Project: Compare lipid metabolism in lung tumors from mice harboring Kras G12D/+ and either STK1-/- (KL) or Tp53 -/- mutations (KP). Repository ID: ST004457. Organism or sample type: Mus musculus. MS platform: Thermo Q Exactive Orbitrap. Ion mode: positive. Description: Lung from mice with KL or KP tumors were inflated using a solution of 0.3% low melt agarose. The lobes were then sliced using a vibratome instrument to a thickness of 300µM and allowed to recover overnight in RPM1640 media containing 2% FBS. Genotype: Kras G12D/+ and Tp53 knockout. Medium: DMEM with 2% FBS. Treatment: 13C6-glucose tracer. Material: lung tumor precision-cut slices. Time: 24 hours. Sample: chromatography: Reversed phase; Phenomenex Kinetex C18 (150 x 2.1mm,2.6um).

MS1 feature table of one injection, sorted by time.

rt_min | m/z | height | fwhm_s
15.62 | 896.710 | 3.2e6 | 20
15.62 | 997.805 | 2.6e6 | 14
15.62 | 892.837 | 9.8e5 | 14
15.62 | 631.564 | 9.5e5 | 8
15.62 | 939.820 | 9.3e5 | 12
15.63 | 881.800 | 4.9e6 | 17
15.63 | 893.701 | 2.3e6 | 20
15.63 | 905.793 | 1.4e6 | 7
15.63 | 743.653 | 1.3e6 | 18
15.64 | 626.608 | 8.3e6 | 8
15.65 | 591.571 | 4.9e6 | 8
15.65 | 996.802 | 3.0e6 | 16
15.65 | 917.803 | 1.3e6 | 22
15.66 | 887.821 | 6.1e6 | 21
15.66 | 858.752 | 3.1e6 | 12
15.66 | 882.744 | 1.9e6 | 17
15.66 | 877.727 | 8.1e6 | 23
15.66 | 884.809 | 5.5e6 | 18
15.66 | 889.827 | 4.2e6 | 15
15.66 | 937.837 | 1.8e6 | 26
15.66 | 891.834 | 1.7e6 | 18
15.66 | 551.504 | 1.7e6 | 44
15.66 | 686.642 | 1.5e6 | 7
15.66 | 921.764 | 1.1e6 | 10
15.66 | 895.848 | 9.3e5 | 19
15.67 | 1054.297 | 2.8e6 | 6
15.67 | 931.753 | 2.6e6 | 15
15.67 | 676.624 | 2.0e6 | 6
15.67 | 894.704 | 1.5e6 | 19
15.67 | 898.698 | 1.4e6 | 27
15.67 | 958.792 | 9.4e5 | 13
15.70 | 930.751 | 4.5e6 | 25
15.70 | 928.745 | 2.5e6 | 15
15.70 | 935.829 | 1.8e6 | 27
15.71 | 880.796 | 3.5e6 | 15
15.72 | 922.727 | 3.9e6 | 9
15.72 | 694.634 | 2.3e6 | 12
15.72 | 925.737 | 1.5e6 | 7
15.72 | 933.826 | 9.3e5 | 15
15.73 | 927.743 | 3.9e6 | 17
15.73 | 659.597 | 1.3e6 | 14
15.74 | 1022.729 | 1.1e6 | 9
15.75 | 695.638 | 1.2e6 | 10
15.75 | 623.503 | 9.3e5 | 10
15.76 | 938.817 | 1.1e6 | 21
15.77 | 690.676 | 3.5e6 | 7
15.77 | 672.665 | 2.1e6 | 7
15.77 | 947.709 | 1.5e6 | 21
15.77 | 1021.726 | 1.4e6 | 11
15.79 | 1494.026 | 1.5e6 | 8
15.80 | 1475.987 | 2.1e6 | 10
15.80 | 929.827 | 8.5e6 | 31
15.80 | 902.744 | 1.0e6 | 3
15.81 | 1493.023 | 1.5e6 | 9
15.81 | 780.744 | 1.4e6 | 14
15.82 | 903.745 | 1.4e6 | 12
15.83 | 599.504 | 8.1e6 | 9
15.83 | 901.737 | 1.6e6 | 12
15.84 | 1451.996 | 1.1e7 | 9
15.84 | 1473.978 | 4.6e6 | 10
15.84 | 814.671 | 3.8e6 | 6
15.84 | 847.680 | 1.3e6 | 12
15.84 | 965.805 | 1.1e6 | 8
15.86 | 601.519 | 8.4e6 | 9
15.86 | 858.773 | 2.2e6 | 14
15.86 | 1026.849 | 1.4e6 | 36
15.87 | 856.767 | 3.7e6 | 16
15.87 | 837.732 | 1.1e6 | 24
15.87 | 869.812 | 9.3e5 | 12
15.88 | 863.788 | 9.4e5 | 12
15.91 | 509.493 | 1.5e6 | 16
15.93 | 873.854 | 4.7e6 | 17
15.93 | 825.660 | 1.9e6 | 6
15.93 | 857.770 | 4.5e6 | 16
15.93 | 868.759 | 2.1e6 | 6
15.93 | 896.757 | 1.7e6 | 16
15.93 | 866.770 | 1.2e6 | 9
15.93 | 866.800 | 1.0e6 | 12
15.94 | 871.847 | 4.2e6 | 17
15.94 | 854.729 | 3.8e6 | 17
15.94 | 877.867 | 3.5e6 | 16
15.94 | 876.863 | 2.7e6 | 17
15.94 | 884.807 | 2.5e6 | 25
15.94 | 894.804 | 1.0e6 | 9
15.95 | 931.773 | 6.6e6 | 29
15.95 | 824.656 | 3.0e6 | 7
15.95 | 870.844 | 2.9e6 | 15
15.95 | 879.874 | 1.9e6 | 15
15.95 | 947.747 | 1.6e6 | 26
15.95 | 948.713 | 1.2e6 | 20
15.95 | 867.803 | 1.2e6 | 13
15.95 | 890.742 | 9.9e5 | 6
15.96 | 867.834 | 8.6e6 | 16
15.96 | 578.513 | 4.3e6 | 18
15.96 | 1682.518 | 9.3e5 | 13
15.97 | 652.624 | 1.8e6 | 8
15.97 | 878.871 | 1.7e6 | 17
15.97 | 893.801 | 1.5e6 | 16
15.97 | 744.650 | 1.3e6 | 7
15.98 | 855.793 | 8.0e6 | 17
15.98 | 875.860 | 4.7e6 | 15
15.98 | 874.858 | 3.0e6 | 18
15.98 | 554.514 | 2.2e6 | 21
15.98 | 981.789 | 1.3e6 | 25
15.98 | 992.901 | 1.3e6 | 30
15.99 | 866.830 | 8.1e6 | 16
15.99 | 853.727 | 6.9e6 | 16
15.99 | 932.776 | 4.6e6 | 28
15.99 | 869.840 | 3.8e6 | 16
15.99 | 872.851 | 3.3e6 | 17
15.99 | 869.700 | 2.0e6 | 15
15.99 | 579.517 | 1.8e6 | 15
15.99 | 889.760 | 1.3e6 | 9
15.99 | 1683.522 | 1.1e6 | 10
16.00 | 855.733 | 1.5e6 | 17
16.02 | 967.758 | 1.5e6 | 11
16.02 | 1004.857 | 1.1e6 | 31
16.03 | 933.780 | 1.4e6 | 28
16.03 | 982.792 | 1.1e6 | 12
16.06 | 720.650 | 3.1e6 | 10
16.06 | 966.755 | 1.7e6 | 13
16.06 | 897.759 | 9.4e5 | 15
16.07 | 837.811 | 2.9e6 | 26
16.07 | 871.748 | 2.6e6 | 12
16.10 | 836.808 | 4.9e6 | 28
16.10 | 1479.016 | 3.8e6 | 8
16.10 | 627.535 | 3.7e6 | 8
16.10 | 667.679 | 2.0e6 | 7
16.10 | 723.661 | 1.0e6 | 9
16.10 | 889.670 | 9.9e5 | 9
16.10 | 685.613 | 9.4e5 | 6
16.11 | 873.694 | 3.1e6 | 12
16.11 | 1499.994 | 2.5e6 | 8
16.11 | 934.821 | 2.4e6 | 24
16.11 | 600.507 | 1.7e6 | 10
16.11 | 839.780 | 9.8e5 | 14
16.12 | 928.776 | 9.2e6 | 14
16.12 | 1495.039 | 6.7e6 | 8
16.12 | 960.829 | 1.7e6 | 23
16.12 | 963.776 | 1.1e6 | 14
16.12 | 831.727 | 1.0e6 | 12
16.13 | 1478.012 | 4.8e6 | 8
16.14 | 666.676 | 4.1e6 | 7
16.14 | 1480.019 | 2.0e6 | 8
16.14 | 838.813 | 9.6e5 | 25
16.14 | 958.822 | 6.5e6 | 22
16.14 | 933.731 | 9.5e5 | 10
16.15 | 749.548 | 2.0e6 | 7
16.15 | 981.869 | 1.1e6 | 25
16.17 | 699.596 | 1.7e6 | 7
16.18 | 959.826 | 4.6e6 | 20
16.18 | 830.724 | 1.7e6 | 13
16.19 | 954.757 | 1.3e6 | 20
16.21 | 1042.786 | 2.1e6 | 13
16.23 | 871.764 | 8.9e6 | 12
16.23 | 982.822 | 1.1e6 | 21
16.24 | 1013.699 | 1.1e6 | 12
16.24 | 737.724 | 9.3e5 | 8
16.25 | 1357.349 | 1.3e6 | 6
16.25 | 702.664 | 1.0e6 | 8
16.25 | 1379.331 | 9.6e5 | 5
16.26 | 814.688 | 2.0e6 | 2
16.27 | 642.655 | 1.3e6 | 8
16.27 | 700.658 | 6.7e6 | 8
16.27 | 684.696 | 1.7e6 | 8
16.27 | 1356.346 | 1.2e6 | 6
16.27 | 913.795 | 1.2e6 | 16
16.28 | 997.726 | 3.5e6 | 15
16.30 | 954.821 | 2.1e6 | 19
16.30 | 666.686 | 1.0e6 | 7
16.31 | 915.843 | 2.0e6 | 20
16.32 | 1449.977 | 1.1e6 | 17
16.33 | 911.827 | 8.8e6 | 26
16.33 | 906.751 | 7.4e6 | 24
16.33 | 636.665 | 4.2e6 | 7
16.33 | 570.525 | 2.0e6 | 7
16.33 | 907.814 | 1.6e6 | 20
16.33 | 939.685 | 1.1e6 | 6
16.33 | 905.808 | 1.1e6 | 14
16.33 | 999.733 | 1.1e6 | 14
16.33 | 983.827 | 9.6e5 | 19
16.33 | 999.822 | 9.4e5 | 24
16.34 | 1445.023 | 2.3e6 | 17
16.34 | 956.768 | 1.8e6 | 20
16.35 | 686.681 | 3.0e6 | 8
16.35 | 906.811 | 9.9e5 | 13
16.36 | 704.692 | 5.4e6 | 8
16.37 | 847.749 | 2.5e6 | 13
16.37 | 577.519 | 1.5e6 | 13
16.38 | 904.745 | 3.2e6 | 23
16.38 | 948.714 | 3.0e6 | 14
16.38 | 1427.997 | 1.9e6 | 15
16.38 | 1450.982 | 1.1e6 | 13
16.38 | 712.603 | 1.0e6 | 11
16.38 | 957.769 | 9.4e5 | 14
16.40 | 919.716 | 1.3e6 | 25
16.40 | 1001.827 | 1.2e6 | 45
16.40 | 933.832 | 1.0e6 | 19
16.41 | 860.798 | 9.0e6 | 19
16.41 | 950.808 | 5.8e6 | 20
